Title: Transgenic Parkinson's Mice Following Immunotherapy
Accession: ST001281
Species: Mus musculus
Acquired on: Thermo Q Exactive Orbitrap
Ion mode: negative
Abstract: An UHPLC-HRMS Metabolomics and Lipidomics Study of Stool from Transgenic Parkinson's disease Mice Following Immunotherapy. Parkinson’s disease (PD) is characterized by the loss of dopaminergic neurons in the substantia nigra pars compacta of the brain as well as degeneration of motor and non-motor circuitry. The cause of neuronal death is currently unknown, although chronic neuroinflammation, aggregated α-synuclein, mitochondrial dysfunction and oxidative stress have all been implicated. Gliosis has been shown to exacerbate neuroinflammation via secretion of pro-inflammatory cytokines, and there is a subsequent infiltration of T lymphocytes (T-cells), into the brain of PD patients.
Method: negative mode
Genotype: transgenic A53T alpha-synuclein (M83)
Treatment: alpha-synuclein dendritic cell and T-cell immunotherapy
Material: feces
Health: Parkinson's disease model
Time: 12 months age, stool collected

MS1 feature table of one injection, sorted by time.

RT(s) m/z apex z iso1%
496 659.072 2.0e4 - -
496 637.129 1.7e4 - -
496 713.559 1.6e4 - -
497 611.096 1.8e4 - -
497 631.040 1.4e4 - -
497 600.814 4.6e4 - -
497 678.832 2.3e4 - -
497 814.808 2.3e4 - -
497 825.630 1.4e4 - -
498 732.794 6.5e4 - -
498 736.789 3.6e4 - -
498 535.088 1.4e4 - -
498 810.809 5.4e4 1 27
498 533.089 1.7e4 - -
498 647.056 1.4e4 - -
499 734.791 5.3e4 - -
499 771.868 2.1e4 1 60
499 809.809 1.7e4 - -
499 629.043 1.5e4 - -
500 248.921 2.8e4 - -
500 248.994 2.6e4 - -
500 384.999 1.8e4 - -
502 600.521 1.6e4 - -
502 657.546 1.9e4 - -
502 630.113 1.6e4 - -
502 613.095 1.5e4 - -
503 668.509 4.9e4 1 45
503 804.577 2.7e4 - -
503 775.598 1.9e4 - -
503 700.032 1.5e4 - -
503 830.592 4.1e4 - -
503 280.899 2.0e4 - -
503 647.119 1.5e4 - -
503 385.023 1.5e4 - -
504 787.551 1.8e4 - -
504 384.864 2.2e4 - -
504 831.595 1.7e4 - -
505 656.931 2.0e4 - -
505 696.541 1.5e4 - -
506 248.935 2.1e4 - -
506 384.887 1.4e4 - -
506 676.514 1.8e4 - -
507 736.575 2.9e4 1 42
508 635.487 1.5e4 - -
509 597.846 1.5e4 - -
510 784.511 1.6e4 - -
510 866.793 1.6e4 - -
510 799.821 1.6e4 - -
510 816.798 1.4e4 - -
510 221.025 1.4e4 - -
510 382.911 1.4e4 - -
511 1060.797 2.3e4 - -
511 537.886 2.0e4 - -
511 1013.811 1.8e4 - -
511 368.909 1.7e4 - -
511 669.061 1.7e4 - -
511 1080.783 5.7e4 1 20
511 368.962 4.8e4 - -
511 702.876 4.7e4 - -
511 764.536 4.7e4 - -
511 204.964 3.5e4 - -
511 1352.734 2.2e4 - -
511 204.958 2.0e4 - -
511 406.880 1.9e4 - -
511 599.519 1.8e4 - -
511 974.824 1.7e4 - -
511 286.027 1.7e4 - -
511 546.929 1.6e4 - -
511 709.364 1.6e4 - -
511 650.811 1.5e4 - -
511 745.008 1.5e4 - -
511 703.024 1.4e4 - -
512 384.856 3.0e4 - -
512 906.840 2.6e4 - -
512 795.868 2.3e4 - -
512 575.137 1.6e4 - -
512 588.825 1.6e4 - -
512 920.486 1.5e4 - -
512 535.519 6.3e4 1 42
512 426.923 4.9e4 - -
512 731.532 3.5e4 1 49
512 776.886 3.4e4 - -
512 924.823 2.9e4 - -
512 351.843 1.7e4 - -
512 772.864 1.6e4 - -
512 806.810 1.5e4 - -
512 598.516 5.3e4 - -
512 817.521 4.3e4 - -
512 1216.761 3.8e4 - -
512 716.524 3.3e4 - -
512 248.981 2.9e4 - -
512 650.471 2.1e4 - -
512 367.906 1.8e4 - -
512 631.040 1.7e4 - -
512 269.212 1.7e4 - -
512 594.504 1.5e4 - -
512 332.935 1.5e4 - -
512 892.854 1.5e4 - -
512 637.130 1.4e4 - -
513 620.904 5.8e4 - -
